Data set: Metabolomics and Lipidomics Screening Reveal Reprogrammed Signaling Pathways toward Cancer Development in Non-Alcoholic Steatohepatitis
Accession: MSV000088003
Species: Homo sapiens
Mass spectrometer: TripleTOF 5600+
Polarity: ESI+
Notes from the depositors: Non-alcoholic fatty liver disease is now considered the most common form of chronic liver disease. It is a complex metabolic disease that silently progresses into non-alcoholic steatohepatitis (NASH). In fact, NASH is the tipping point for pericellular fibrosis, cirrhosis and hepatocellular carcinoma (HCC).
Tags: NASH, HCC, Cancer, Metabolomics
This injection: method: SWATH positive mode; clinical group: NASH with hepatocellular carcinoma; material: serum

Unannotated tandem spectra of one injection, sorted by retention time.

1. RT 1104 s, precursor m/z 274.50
strong (>30%): 149.021
medium (5-30%): 57.069 150.025 205.085 247.224 256.298 270.306
weak (<5%): 81.067 107.070 121.026 133.099 151.096 158.187 161.093 201.043 221.119 253.220 269.206

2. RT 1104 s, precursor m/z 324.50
strong (>30%): 147.079 151.096 291.252 304.297
medium (5-30%): 57.068 89.058 91.052 112.894 133.083 163.075 212.233 277.211 292.257 301.139 303.228 305.230 313.237 317.114

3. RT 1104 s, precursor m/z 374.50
strong (>30%): 133.087 335.281
medium (5-30%): 57.071 71.086 89.060 147.079 149.024 163.076 177.111 195.125 229.219 239.151 336.285 352.308 355.071 355.227 357.258 363.263

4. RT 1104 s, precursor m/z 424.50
strong (>30%): 279.231 400.343 417.258 418.263
medium (5-30%): 89.060 112.897 133.087 135.118 177.115 283.178 357.279 401.190 401.288 407.283 408.294 413.298 419.264 421.249

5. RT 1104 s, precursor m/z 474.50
strong (>30%): 341.019 445.116 451.356 461.287 462.288 463.306 467.357
medium (5-30%): 133.085 184.073 279.228 429.087 446.120 450.350 464.312 465.349 467.277 468.333 468.372

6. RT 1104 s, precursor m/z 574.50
strong (>30%): 495.392 512.415 513.416 539.396 556.432 560.309 561.313 562.318 571.338 572.367
medium (5-30%): 227.198 489.318 501.237 550.627 555.359 557.439 564.435 565.345

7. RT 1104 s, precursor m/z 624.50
strong (>30%): 556.445 610.185 620.440 621.442
medium (5-30%): 133.086 355.070 533.349 539.416 557.447 600.470 601.458 603.408 604.419 611.185 612.181 615.435 616.180 622.447

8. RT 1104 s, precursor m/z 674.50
strong (>30%): 664.464 665.466
medium (5-30%): 133.085 577.371 600.467 601.469 647.431 648.438 651.264 665.375 666.451
weak (<5%): 177.114 184.073 277.215 429.093 621.394 653.429 667.446

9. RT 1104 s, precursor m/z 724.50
strong (>30%): 708.488 709.491
medium (5-30%): 133.084 184.072 621.393 644.492 645.493 691.460 703.571 704.581 710.486
weak (<5%): 177.113 277.214 622.403 665.422 692.467 710.407 711.492

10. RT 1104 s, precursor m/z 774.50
strong (>30%): 752.520 753.516
medium (5-30%): 133.085 184.071 688.518 689.522 709.442 735.491 754.514 756.542 757.554 758.224 768.473
weak (<5%): 671.493 755.469 755.533 759.217 767.353

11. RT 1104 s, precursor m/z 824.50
strong (>30%): 811.509 817.470 818.484
medium (5-30%): 560.319 732.538 733.551 800.561 805.401 806.584 807.426 807.622 812.416 812.507 812.560 813.528 814.296 819.485 820.473

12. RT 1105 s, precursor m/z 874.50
strong (>30%): 776.574 851.785 852.505 861.500 862.504 863.488 868.527
medium (5-30%): 577.517 603.541 777.561 797.490 820.632 852.801 860.367 867.743 869.478 870.542 871.414
